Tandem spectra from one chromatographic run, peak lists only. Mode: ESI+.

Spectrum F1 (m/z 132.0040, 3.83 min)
strong (>30%): 113.9642 90.9484 86.0972 72.9380
medium (5-30%): 122.0197 108.9589 105.0039 102.9708 84.9605 56.9657
weak (<5%): 120.9814

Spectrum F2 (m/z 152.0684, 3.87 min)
strong (>30%): 137.9839 125.0030 97.0083
medium (5-30%): 152.0690 134.9583 128.9783 119.9733 106.9924 106.9637 105.0040 92.9503 92.9010 88.9534 84.9603 56.9657
weak (<5%): 133.9269 106.0051 99.0033 78.9977

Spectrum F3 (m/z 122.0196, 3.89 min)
strong (>30%): 122.0195 84.9603
medium (5-30%): 105.0037 102.9707 97.0081 56.9656

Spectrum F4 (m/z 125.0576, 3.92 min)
strong (>30%): 84.9604
medium (5-30%): 120.9811 102.9709 97.0082 88.9533 56.9657

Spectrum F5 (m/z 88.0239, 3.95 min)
strong (>30%): 56.9656
medium (5-30%): 88.0238
weak (<5%): 79.0185

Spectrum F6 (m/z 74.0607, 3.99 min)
strong (>30%): 74.0607 56.9656
medium (5-30%): 58.0294 57.0343 56.9429 56.0504
weak (<5%): 55.0550

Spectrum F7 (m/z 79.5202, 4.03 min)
strong (>30%): 76.5158 56.9656
medium (5-30%): 67.5106

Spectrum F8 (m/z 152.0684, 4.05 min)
strong (>30%): 137.9839 125.0030 97.0083 88.9532
medium (5-30%): 152.0700 128.9788 106.9927 106.9636 105.0038 92.9502 92.9011 92.0798 84.9603 83.0496
weak (<5%): 134.9578 132.9982 123.0141 119.9736

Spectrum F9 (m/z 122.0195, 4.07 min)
strong (>30%): 84.9604
medium (5-30%): 122.0196 105.0038 102.9708 97.0081 56.9657

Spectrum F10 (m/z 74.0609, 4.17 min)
strong (>30%): 74.0608 56.9657
medium (5-30%): 57.0343 56.9432 56.0505
weak (<5%): 55.9354

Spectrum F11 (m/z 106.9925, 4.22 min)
strong (>30%): 97.0082 88.9533 60.9587
medium (5-30%): 88.9908 79.0549 56.9658
weak (<5%): 70.9428 60.0452

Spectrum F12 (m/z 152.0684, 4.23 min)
strong (>30%): 137.9838 125.0029 97.0082
medium (5-30%): 152.0689 128.9784 119.9733 106.9924 105.0039 92.9008 88.9531
weak (<5%): 107.0859 106.9635 92.9503 84.9604 56.9656

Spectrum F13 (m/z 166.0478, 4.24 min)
strong (>30%): 84.9605
medium (5-30%): 120.9814 102.9709
weak (<5%): 88.9533

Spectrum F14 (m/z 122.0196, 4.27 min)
strong (>30%): 84.9604
medium (5-30%): 122.0196 105.0038 102.9708 97.0082 56.9657

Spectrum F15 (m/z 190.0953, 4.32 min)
strong (>30%): 190.0956 172.9530 172.0849 132.0535 84.9605 81.0319
medium (5-30%): 154.9420 143.9970 133.0378 120.9814 102.9709
weak (<5%): 149.9412 136.9311 125.9868

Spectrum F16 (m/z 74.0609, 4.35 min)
strong (>30%): 74.0606 57.0343 56.9655 56.0503
medium (5-30%): 58.0295 56.9429
weak (<5%): 55.9349

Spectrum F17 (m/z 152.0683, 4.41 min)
strong (>30%): 137.9838 125.0029 97.0081
medium (5-30%): 152.0694 128.9787 123.0144 119.9735 106.9926 105.0037 92.9503 92.9009 88.9532 84.9602
weak (<5%): 134.9589 132.9989 106.9633 78.9980 56.9656

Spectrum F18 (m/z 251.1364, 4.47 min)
strong (>30%): 251.1363 232.9281 222.9449 204.9332 176.9383 84.9604
medium (5-30%): 245.9488 233.2295 228.9613 194.9498 192.0639 184.1847 160.0754 102.9712 73.9135

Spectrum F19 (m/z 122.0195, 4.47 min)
strong (>30%): 122.0197 84.9605
medium (5-30%): 105.0039 102.9709 97.0082 56.9657

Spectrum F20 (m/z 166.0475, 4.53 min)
strong (>30%): 84.9603
medium (5-30%): 120.9812 102.9707
weak (<5%): 148.9760

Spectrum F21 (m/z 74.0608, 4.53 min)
strong (>30%): 74.0609 56.9658
medium (5-30%): 58.0297 57.0346 56.9432 56.0505 55.9352

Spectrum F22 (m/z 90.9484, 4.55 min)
strong (>30%): 56.9657
medium (5-30%): 90.9483 88.0239 79.0187 72.9380 60.9586

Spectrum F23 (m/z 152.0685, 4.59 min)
strong (>30%): 137.9838 125.0030 97.0083 88.9532
medium (5-30%): 152.0686 128.9785 106.9925 106.9637 105.0043 92.9009 84.9605 56.9657
weak (<5%): 123.0140

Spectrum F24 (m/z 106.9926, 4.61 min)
strong (>30%): 97.0082 88.9533 60.9586
medium (5-30%): 88.9909 79.0550 56.9657

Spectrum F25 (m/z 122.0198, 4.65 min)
strong (>30%): 84.9603
medium (5-30%): 122.0195 105.0037 102.9707 97.0081 56.9656

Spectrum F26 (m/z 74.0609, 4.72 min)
strong (>30%): 74.0609 56.9657
medium (5-30%): 58.0297 57.0344 56.9432 56.0504 55.9353 55.0551

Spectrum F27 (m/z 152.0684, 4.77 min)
strong (>30%): 137.9841 125.0030 97.0084 88.9533
medium (5-30%): 152.0684 128.9787 106.9925 106.9639 105.0037 92.9502 92.9010 84.9604 56.9656
weak (<5%): 146.9889 132.9987 78.9979

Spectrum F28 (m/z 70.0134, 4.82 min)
strong (>30%): 67.5107 56.9657
weak (<5%): 67.5077 65.8477 61.1916 58.5055

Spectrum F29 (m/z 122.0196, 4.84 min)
strong (>30%): 84.9604
medium (5-30%): 122.0197 105.0038 102.9708 97.0082 56.9657

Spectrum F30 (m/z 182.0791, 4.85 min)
strong (>30%): 182.0793 131.9747 113.9643
medium (5-30%): 159.9694 141.9590 136.9537 119.9755 118.9430 108.9589 90.9486 84.9605 72.9380 56.9657
weak (<5%): 164.9712 155.9751 102.9708 98.0971 97.9693 56.9431

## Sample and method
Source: Equus caballus
Study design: Plasma from Arabian horses with equine metabolic syndrome (obesity, hyperinsulinemia) and matched controls was profiled by untargeted LC-MS to find metabolic markers. Groups are control, EMS and EMS treated.
Run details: material: blood plasma; health: equine metabolic syndrome (EMS treated group); method: dd-MS2 acquisition
Study: Metabolomics Workbench ST000244 - GNPS - Metabolomic Diagnosis in Horse
MassIVE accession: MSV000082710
